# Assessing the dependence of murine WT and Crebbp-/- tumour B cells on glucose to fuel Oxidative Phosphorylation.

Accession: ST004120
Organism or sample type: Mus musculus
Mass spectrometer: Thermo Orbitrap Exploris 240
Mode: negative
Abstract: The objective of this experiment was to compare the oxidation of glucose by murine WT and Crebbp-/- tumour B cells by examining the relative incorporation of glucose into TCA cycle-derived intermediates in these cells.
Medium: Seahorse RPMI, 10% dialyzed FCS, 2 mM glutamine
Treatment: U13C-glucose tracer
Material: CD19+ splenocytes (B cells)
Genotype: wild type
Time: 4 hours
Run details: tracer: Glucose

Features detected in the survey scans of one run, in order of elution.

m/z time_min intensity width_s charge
155.947 8.72 8.7e4 25 -
355.098 8.72 8.5e4 28 -
181.014 8.72 5.0e4 56 -
134.973 8.72 4.9e4 25 -
250.948 8.72 3.7e4 34 -
144.976 8.72 3.3e4 46 -
292.891 8.74 1.5e5 24 -
377.142 8.74 1.4e5 29 -
258.921 8.74 8.7e4 30 -
229.083 8.74 5.7e4 8 -
240.023 8.74 4.9e4 27 -
292.016 8.74 4.1e4 30 -
280.903 8.74 3.7e4 26 -
94.982 8.75 8.1e4 5 -
172.961 8.75 7.5e4 6 -
188.939 8.75 6.9e4 27 -
74.994 8.75 4.4e4 43 -
250.037 8.77 1.2e5 29 -
272.019 8.77 1.1e5 27 -
198.954 8.77 1.1e5 38 -
220.936 8.77 4.8e4 30 -
266.038 8.77 4.6e4 27 -
311.902 8.77 4.4e4 24 -
312.972 8.77 4.1e4 39 -
94.979 8.77 3.4e4 38 -
173.958 8.78 4.2e5 26 1
206.047 8.78 3.5e5 30 1
276.932 8.78 1.3e5 30 -
323.029 8.78 1.3e5 10 -
286.912 8.78 5.6e4 25 -
358.880 8.78 5.2e4 26 -
328.046 8.78 4.9e4 13 -
377.983 8.78 4.6e4 23 -
353.149 8.78 3.8e4 17 -
268.071 8.78 3.7e4 31 -
235.954 8.80 1.6e5 32 -
253.050 8.80 3.7e4 7 -
293.891 8.80 3.5e4 22 -
100.986 8.81 1.5e5 39 -
80.012 8.81 4.2e4 39 -
320.895 8.81 3.9e4 24 -
290.029 8.83 8.9e4 29 -
634.076 8.83 7.5e4 9 -
284.053 8.83 4.0e4 33 -
147.030 8.85 6.7e5 30 1
606.074 8.85 3.5e5 8 1
612.095 8.85 3.5e5 8 1
617.111 8.85 1.3e5 8 -
260.999 8.85 9.9e4 9 -
328.925 8.85 6.0e4 31 -
305.544 8.85 3.6e4 8 -
633.073 8.85 3.6e4 7 -
337.898 8.85 3.4e4 31 -
239.017 8.86 4.6e5 9 1
343.063 8.86 2.0e5 28 -
611.091 8.86 1.4e5 8 -
162.960 8.86 1.1e5 26 -
628.056 8.86 8.1e4 8 -
609.084 8.86 6.4e4 8 1
421.168 8.86 4.1e4 27 -
410.042 8.86 3.2e4 28 -
406.902 8.88 8.4e4 28 1
204.913 8.88 4.3e4 27 -
181.062 8.88 3.4e4 39 -
117.929 8.89 1.7e5 4 -
192.911 8.89 1.3e5 8 -
273.883 8.89 1.0e5 8 -
350.860 8.89 7.5e4 8 -
118.927 8.89 3.8e4 8 -
180.958 8.89 3.7e4 23 -
184.968 8.89 3.6e4 27 -
196.936 8.89 3.2e4 21 -
140.978 8.91 3.7e4 26 -
154.947 8.92 6.0e5 8 -
239.034 8.92 2.4e5 11 -
228.932 8.92 7.7e4 26 -
261.016 8.92 7.2e4 7 -
262.907 8.92 4.8e4 20 -
166.957 8.92 4.4e4 28 -
199.055 8.92 3.3e4 14 -
371.966 8.92 3.2e4 24 -
312.011 8.94 1.2e5 25 -
222.915 8.94 9.4e4 27 -
156.943 8.94 8.7e4 30 -
286.014 8.94 4.2e4 27 -
448.004 8.95 2.0e5 9 1
122.968 8.95 1.1e5 28 -
469.986 8.95 5.5e4 8 -
580.258 8.95 4.6e4 42 -
90.971 8.97 2.2e5 56 -
134.047 8.97 5.2e4 62 -
659.092 8.97 4.9e4 8 -
453.021 8.97 4.8e4 9 -
80.917 8.97 4.1e4 41 -
637.110 8.99 5.2e4 10 -
170.102 8.99 4.2e4 31 -
430.035 8.99 3.5e4 14 -
101.024 9.00 5.5e5 11 1
185.076 9.00 6.9e4 8 -
349.161 9.00 3.6e4 7 -
279.964 9.00 3.5e4 4 -
78.959 9.02 3.3e5 4 -
267.958 9.02 8.0e4 8 -
351.037 9.02 6.7e4 8 -
253.050 9.02 6.6e4 8 -
342.057 9.02 5.2e4 5 -
257.982 9.02 3.8e4 7 -
301.934 9.02 3.3e4 6 -
317.948 9.02 3.2e4 7 -
431.039 9.03 3.1e5 15 -
201.986 9.03 1.9e5 8 -
329.055 9.03 1.8e5 9 -
589.023 9.03 9.2e4 7 -
235.962 9.03 7.8e4 8 -
373.081 9.03 7.5e4 7 -
103.004 9.03 6.6e4 16 -
536.083 9.03 5.9e4 6 -
402.972 9.03 4.6e4 5 -
360.011 9.03 3.8e4 6 -
543.991 9.03 3.2e4 5 -
91.022 9.05 4.7e5 39 -
161.994 9.05 2.2e5 8 -
514.101 9.05 1.7e5 7 -
320.075 9.05 1.2e5 6 -
361.007 9.05 1.1e5 6 -
655.120 9.05 7.3e4 5 -
399.940 9.05 6.4e4 7 -
503.999 9.05 6.1e4 14 -
346.977 9.05 6.0e4 6 -
223.994 9.05 6.0e4 8 -
239.971 9.05 5.7e4 7 -
177.040 9.05 5.7e4 12 -
321.963 9.05 5.0e4 7 -
263.942 9.05 4.9e4 6 -
481.979 9.05 4.8e4 5 -
160.025 9.05 4.7e4 9 -
487.996 9.05 4.4e4 5 -
429.077 9.05 3.7e4 6 -
469.932 9.05 3.4e4 5 -
567.042 9.05 3.3e4 7 -
444.032 9.07 3.7e5 6 -
340.998 9.07 2.7e5 6 -
466.014 9.07 1.6e5 5 -
585.051 9.07 1.3e5 5 -
422.050 9.07 1.2e5 5 -
492.119 9.07 1.2e5 7 -
324.995 9.07 9.5e4 6 -
195.969 9.07 9.0e4 8 -
318.978 9.07 8.8e4 6 -
607.033 9.07 8.8e4 4 -
380.990 9.07 7.5e4 6 -
633.138 9.07 6.9e4 4 -
563.069 9.07 6.7e4 4 -
318.987 9.07 6.5e4 5 -
297.963 9.07 6.1e4 6 -
180.004 9.07 6.0e4 7 -
704.088 9.07 5.9e4 4 -
179.992 9.07 5.1e4 6 -
459.997 9.07 4.8e4 4 -
485.988 9.07 4.8e4 4 -
218.989 9.07 4.5e4 5 -
164.035 9.07 4.5e4 39 -
241.960 9.07 4.3e4 6 -
444.971 9.07 3.5e4 5 -
466.002 9.07 3.4e4 10 -
562.188 9.07 3.3e4 7 -
391.954 9.08 1.8e5 5 1
313.977 9.08 1.7e5 6 -
296.966 9.08 9.7e4 6 -
308.072 9.08 3.3e4 10 -
297.956 9.10 2.8e5 5 -
400.990 9.10 2.8e5 3 -
333.059 9.10 1.2e5 5 -
281.953 9.10 9.1e4 6 -
542.009 9.10 8.6e4 3 -
379.008 9.10 8.4e4 4 -
471.058 9.10 8.4e4 3 -
422.972 9.10 8.1e4 4 -
563.991 9.10 5.4e4 4 -
275.935 9.10 5.3e4 35 -
133.014 9.10 4.4e4 10 -
612.078 9.10 4.4e4 5 -
314.880 9.11 5.5e5 3 -
252.924 9.11 5.2e5 3 -
259.971 9.11 4.4e5 5 -
234.914 9.11 3.8e5 3 -
357.947 9.11 3.2e5 4 -
139.007 9.11 2.8e5 43 1
312.891 9.11 2.7e5 3 -
219.978 9.11 1.4e5 7 -
449.077 9.11 8.9e4 3 -
238.910 9.11 5.7e4 6 -
204.051 9.11 5.7e4 7 -
432.042 9.11 5.5e4 20 -
300.026 9.11 5.0e4 275 -
88.988 9.11 4.3e4 9 -
195.033 9.11 4.1e4 7 -
335.966 9.13 2.3e5 5 -
672.939 9.13 2.1e5 3 -
455.924 9.13 2.0e5 4 -
